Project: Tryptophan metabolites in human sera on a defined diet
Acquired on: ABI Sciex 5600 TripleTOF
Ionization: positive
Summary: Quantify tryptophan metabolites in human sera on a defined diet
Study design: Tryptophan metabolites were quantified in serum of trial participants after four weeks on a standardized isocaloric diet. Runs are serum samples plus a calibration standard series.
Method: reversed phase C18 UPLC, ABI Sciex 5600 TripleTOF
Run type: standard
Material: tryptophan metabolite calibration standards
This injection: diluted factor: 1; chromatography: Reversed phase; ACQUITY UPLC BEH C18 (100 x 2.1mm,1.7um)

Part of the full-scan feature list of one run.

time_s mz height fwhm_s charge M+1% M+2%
334 271.296 8.0e1 21 - - -
334 253.210 7.9e1 55 - - -
334 124.052 7.5e1 46 - - -
334 137.977 6.1e1 23 - - -
334 168.121 5.0e1 16 - - -
336 245.911 9.6e1 18 - - -
336 183.124 8.8e1 14 - - -
336 170.137 8.7e1 32 - - -
336 219.132 7.4e1 28 - - -
336 184.983 7.1e1 53 - - -
338 85.001 1.1e2 32 - - -
341 138.995 1.7e2 18 - - -
341 70.997 1.7e2 28 - - -
341 196.935 9.6e1 138 - - -
341 121.076 9.5e1 18 - - -
341 273.926 7.7e1 18 - - -
341 108.055 6.0e1 28 - - -
341 95.057 5.8e1 34 - - -
341 80.031 4.6e1 28 - - -
341 95.961 3.9e1 25 - - -
343 129.066 1.5e2 30 - - -
343 141.998 1.3e2 18 - - -
343 260.916 1.2e2 57 - - -
343 223.088 1.2e2 16 - - -
343 68.998 1.2e2 57 - - -
343 255.262 1.0e2 21 - - -
343 130.099 1.0e2 57 - - -
343 187.979 7.9e1 18 - - -
343 113.950 6.1e1 23 - - -
343 257.276 5.8e1 18 - - -
343 70.070 3.8e1 14 - - -
345 81.023 7.1e1 23 - - -
345 143.123 5.1e1 18 - - -
347 171.167 1.2e2 23 - - -
347 179.128 1.1e2 34 - - -
347 118.974 7.9e1 48 - - -
347 133.114 6.4e1 62 - - -
350 137.075 1.8e2 39 - - -
350 153.106 1.0e2 76 - - -
350 132.016 6.2e1 21 - - -
350 56.945 5.6e1 25 - - -
350 102.064 4.8e1 16 - - -
352 203.077 2.2e2 16 - - -
352 313.182 2.1e2 14 - - -
352 218.952 2.1e2 11 - - -
352 358.245 2.0e2 18 - - -
352 165.083 1.9e2 14 - - -
352 155.987 1.8e2 11 - - -
352 138.069 1.8e2 18 - - -
352 144.080 1.8e2 18 - - -
352 279.192 1.7e2 41 - - -
352 187.080 1.7e2 14 - - -
352 182.982 1.6e2 14 - - -
352 259.920 1.6e2 11 - - -
352 102.963 1.5e2 18 - - -
352 144.996 1.5e2 11 - - -
352 96.053 1.5e2 9 - - -
352 84.952 1.4e2 21 - - -
352 121.039 1.4e2 25 - - -
352 121.113 1.4e2 9 - - -
352 139.089 1.4e2 11 - - -
352 102.100 1.3e2 18 - - -
352 96.670 1.3e2 21 - - -
352 113.070 1.3e2 28 - - -
352 99.052 1.3e2 25 - - -
352 157.101 1.1e2 60 - - -
352 104.965 1.1e2 11 - - -
352 188.113 1.0e2 23 - - -
352 217.182 1.0e2 7 - - -
352 178.141 9.6e1 21 - - -
352 131.132 9.2e1 21 - - -
352 271.296 8.9e1 18 - - -
352 327.120 8.2e1 14 - - -
352 167.125 8.2e1 14 - - -
352 215.916 7.9e1 21 - - -
352 107.060 7.5e1 14 - - -
352 133.041 7.3e1 25 - - -
352 156.907 6.8e1 18 - - -
352 84.089 6.2e1 32 - - -
354 79.005 8.2e1 46 - - -
354 86.103 6.0e1 44 - - -
354 85.034 4.1e1 21 - - -
357 108.972 1.4e2 14 - - -
357 101.069 1.2e2 18 - - -
357 132.981 1.1e2 16 - - -
357 158.097 9.6e1 30 - - -
357 185.946 8.8e1 71 - - -
357 182.103 5.4e1 25 - - -
357 86.948 5.3e1 23 - - -
359 87.051 6.8e1 48 - - -
361 184.904 1.4e2 34 - - -
361 176.110 9.9e1 9 - - -
364 229.242 7.6e1 32 - - -
366 146.947 1.3e2 30 - - -
366 215.996 1.1e2 83 - - -
366 161.111 9.3e1 37 - - -
366 168.086 7.5e1 18 - - -
366 172.151 7.2e1 25 - - -
366 177.182 7.0e1 18 - - -
366 159.130 6.7e1 14 - - -
366 137.109 6.2e1 57 - - -
366 150.090 5.8e1 16 - - -
366 175.058 3.5e1 18 - - -
368 70.070 4.5e1 25 - - -
370 100.084 1.8e2 9 - - -
370 197.109 1.1e2 34 - - -
370 183.098 8.6e1 16 - - -
373 207.972 5.9e1 25 - - -
373 97.073 4.5e1 14 - - -
373 223.196 3.4e1 34 - - -
373 268.135 3.4e1 18 - - -
375 204.068 2.2e2 16 - - -
375 141.105 1.4e2 11 - - -
375 130.098 1.2e2 28 - - -
375 188.034 9.6e1 25 - - -
375 95.981 9.1e1 23 - - -
375 158.098 7.7e1 25 - - -
375 119.100 7.6e1 18 - - -
375 174.053 7.2e1 18 - - -
375 207.198 6.7e1 16 - - -
375 198.098 6.6e1 21 - - -
375 190.050 6.4e1 9 - - -
377 172.119 8.2e1 14 - - -
377 87.931 7.3e1 39 - - -
377 145.000 6.5e1 18 - - -
377 148.109 5.3e1 37 - - -
380 148.949 2.2e2 18 - - -
380 160.978 2.2e2 14 - - -
380 167.124 1.9e2 18 - - -
380 131.979 1.8e2 30 - - -
380 181.112 1.7e2 9 - - -
380 199.123 1.1e2 25 - - -
380 86.067 1.1e2 51 - - -
380 156.122 1.0e2 9 - - -
380 301.185 9.3e1 18 - - -
380 108.054 5.5e1 9 - - -
380 133.113 5.2e1 23 - - -
382 261.162 1.2e2 30 - - -
382 179.126 8.4e1 23 - - -
382 120.092 7.3e1 41 - - -
382 253.985 7.0e1 14 - - -
382 351.350 6.4e1 14 - - -
384 235.196 2.0e2 14 - - -
384 143.095 1.5e2 14 - - -
384 290.894 1.2e2 25 - - -
384 293.888 1.1e2 18 - - -
384 465.505 9.2e1 16 - - -
384 152.085 8.8e1 67 - - -
384 187.981 8.6e1 23 - - -
384 259.919 8.0e1 14 - - -
384 138.068 7.7e1 48 - - -
384 191.953 7.0e1 21 - - -
384 181.139 5.7e1 18 - - -
384 185.103 5.5e1 12 - - -
387 191.958 1.1e2 16 - - -
387 195.142 9.9e1 14 - - -
387 109.075 8.1e1 28 - - -
387 128.081 7.7e1 32 - - -
387 166.105 6.8e1 25 - - -
387 177.074 6.3e1 9 - - -
387 107.059 3.9e1 18 - - -
389 99.959 2.2e2 23 - - -
389 158.170 2.1e2 11 - - -
389 193.143 2.0e2 23 - - -
389 143.950 2.0e2 9 - - -
389 153.106 1.8e2 23 - - -
389 131.963 1.6e2 18 - - -
389 141.083 1.5e2 18 - - -
389 247.919 1.5e2 39 - - -
389 241.914 1.4e2 18 - - -
389 186.006 1.4e2 23 - - -
389 210.960 1.3e2 7 - - -
389 260.917 1.2e2 18 - - -
389 158.018 1.2e2 14 - - -
389 144.995 1.0e2 9 - - -
389 135.938 9.8e1 16 - - -
389 185.981 9.8e1 14 - - -
389 131.996 9.7e1 23 - - -
389 161.114 9.7e1 14 - - -
389 113.071 9.0e1 21 - - -
389 155.123 8.4e1 9 - - -
389 156.907 6.3e1 21 - - -
389 122.092 6.1e1 69 - - -
389 142.099 6.0e1 37 - - -
389 98.068 5.1e1 23 - - -
389 177.182 4.5e1 14 - - -
389 77.043 4.4e1 18 - - -
391 193.104 8.1e1 48 - - -
391 162.989 5.8e1 23 - - -
393 53.943 9.0e1 48 - - -
396 371.363 8.8e1 18 - - -
396 186.134 5.1e1 21 - - -
398 218.952 1.0e2 30 - - -
398 172.116 9.5e1 23 - - -
398 286.955 7.8e1 21 - - -
400 313.183 1.2e2 9 - - -
400 97.962 1.1e2 16 - - -
400 279.193 7.7e1 23 - - -
400 215.915 5.7e1 16 - - -
403 150.093 7.4e1 25 - - -
